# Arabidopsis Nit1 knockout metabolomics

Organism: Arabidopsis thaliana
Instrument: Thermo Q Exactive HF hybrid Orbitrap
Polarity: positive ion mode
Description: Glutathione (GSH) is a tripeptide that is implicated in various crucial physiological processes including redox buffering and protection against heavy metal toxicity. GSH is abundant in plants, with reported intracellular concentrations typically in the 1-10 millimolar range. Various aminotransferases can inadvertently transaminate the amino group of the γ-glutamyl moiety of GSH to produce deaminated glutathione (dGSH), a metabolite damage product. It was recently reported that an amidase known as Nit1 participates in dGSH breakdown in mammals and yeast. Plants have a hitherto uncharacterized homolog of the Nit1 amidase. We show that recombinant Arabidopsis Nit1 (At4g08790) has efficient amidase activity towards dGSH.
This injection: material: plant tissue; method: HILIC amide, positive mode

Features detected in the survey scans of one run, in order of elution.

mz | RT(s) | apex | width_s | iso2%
679.2028 | 168 | 1.7e6 | 5 | -
172.0870 | 168 | 1.6e6 | 2 | -
282.1549 | 168 | 1.5e6 | 8 | -
173.0950 | 168 | 1.3e6 | 2 | -
147.0441 | 169 | 7.2e6 | 7 | -
386.1211 | 169 | 5.1e6 | 6 | -
598.2499 | 169 | 5.0e6 | 8 | 7
310.1499 | 169 | 3.5e6 | 6 | -
277.1548 | 169 | 3.1e6 | 3 | -
178.0898 | 169 | 3.0e6 | 6 | -
795.2321 | 169 | 2.5e6 | 7 | 7
790.2767 | 169 | 2.1e6 | 6 | -
192.0419 | 169 | 1.7e6 | 7 | -
101.0367 | 169 | 1.2e6 | 6 | -
265.1075 | 169 | 1.1e6 | 7 | -
161.1108 | 169 | 4.5e6 | 2 | -
538.2288 | 169 | 4.1e6 | 9 | -
568.2394 | 169 | 2.0e6 | 8 | -
113.0234 | 169 | 1.7e6 | 10 | -
121.0762 | 169 | 1.5e6 | 3 | -
193.0496 | 169 | 1.3e6 | 7 | -
366.2125 | 169 | 1.2e6 | 5 | -
130.0500 | 170 | 6.0e6 | 2 | -
225.0862 | 171 | 4.3e6 | 8 | -
142.0976 | 171 | 3.0e6 | 2 | -
191.1430 | 171 | 2.3e6 | 9 | -
181.1449 | 171 | 1.3e6 | 2 | -
242.1026 | 171 | 1.2e6 | 5 | -
227.1642 | 171 | 1.1e6 | 9 | -
224.1488 | 171 | 1.0e6 | 2 | -
111.0918 | 172 | 4.4e6 | 4 | -
100.0758 | 172 | 7.7e6 | 4 | -
209.1537 | 172 | 4.4e6 | 11 | -
281.1597 | 172 | 3.8e6 | 8 | -
119.1068 | 172 | 3.0e6 | 8 | -
176.0707 | 172 | 1.9e6 | 7 | -
181.0860 | 172 | 1.3e6 | 7 | -
219.1128 | 173 | 1.6e6 | 3 | -
130.1227 | 173 | 1.6e6 | 3 | -
298.1863 | 173 | 7.7e6 | 8 | -
102.1278 | 174 | 1.4e6 | 11 | -
192.0504 | 175 | 2.1e6 | 12 | -
200.0919 | 175 | 2.0e6 | 7 | -
195.0653 | 175 | 1.0e6 | 6 | -
782.5690 | 175 | 2.6e6 | 15 | -
196.0641 | 175 | 1.9e6 | 56 | -
781.5573 | 175 | 1.5e6 | 11 | -
190.1075 | 175 | 1.5e6 | 5 | -
118.0652 | 176 | 2.5e6 | 10 | -
98.0602 | 176 | 1.2e6 | 7 | -
224.0768 | 177 | 1.3e6 | 11 | -
155.1180 | 177 | 1.0e6 | 3 | -
299.0530 | 178 | 4.7e6 | 5 | -
113.0346 | 178 | 4.7e6 | 4 | -
283.0790 | 178 | 1.6e6 | 5 | -
161.1326 | 178 | 8.5e6 | 6 | -
163.1118 | 178 | 8.4e6 | 4 | -
189.1275 | 178 | 8.2e6 | 6 | -
425.1574 | 178 | 5.3e6 | 6 | 7
123.0805 | 178 | 4.8e6 | 6 | -
88.0758 | 178 | 3.8e6 | 14 | -
119.0857 | 178 | 3.8e6 | 5 | -
179.1432 | 178 | 3.5e6 | 6 | -
381.1143 | 178 | 3.2e6 | 9 | -
113.0598 | 178 | 3.1e6 | 6 | -
780.5539 | 178 | 3.0e6 | 9 | -
176.0378 | 178 | 2.8e6 | 13 | -
432.2595 | 178 | 2.8e6 | 6 | -
165.1275 | 178 | 2.6e6 | 6 | -
346.0772 | 178 | 2.5e6 | 10 | -
129.1023 | 178 | 2.4e6 | 13 | -
151.0754 | 178 | 2.1e6 | 6 | -
758.5694 | 178 | 1.9e6 | 9 | 19
409.1834 | 178 | 1.7e6 | 5 | -
121.1013 | 178 | 1.5e6 | 6 | -
107.0856 | 178 | 1.4e6 | 6 | -
92.0370 | 178 | 1.3e6 | 7 | -
198.1126 | 178 | 1.3e6 | 5 | -
778.5384 | 178 | 1.2e6 | 9 | -
339.1078 | 178 | 1.2e6 | 6 | -
197.1174 | 178 | 1.1e6 | 8 | -
130.0686 | 178 | 1.1e6 | 2 | -
143.0816 | 178 | 1.1e6 | 6 | -
445.2547 | 178 | 1.0e6 | 6 | -
756.5541 | 178 | 1.5e6 | 10 | -
60.0810 | 179 | 8.6e6 | 1 | -
163.1118 | 179 | 5.2e6 | 2 | -
113.0346 | 180 | 4.5e6 | 4 | -
296.1706 | 180 | 1.8e6 | 9 | -
124.0870 | 180 | 1.9e6 | 11 | -
97.0761 | 181 | 2.5e6 | 2 | -
141.0408 | 181 | 2.9e6 | 4 | -
139.9148 | 181 | 1.7e6 | 9 | -
114.0551 | 181 | 1.2e6 | 8 | -
99.0805 | 181 | 1.2e6 | 6 | -
100.0758 | 182 | 7.3e6 | 6 | -
406.2445 | 182 | 2.4e6 | 4 | -
328.1968 | 182 | 1.9e6 | 3 | -
192.0691 | 182 | 1.9e6 | 4 | -
241.1435 | 182 | 1.7e6 | 4 | -
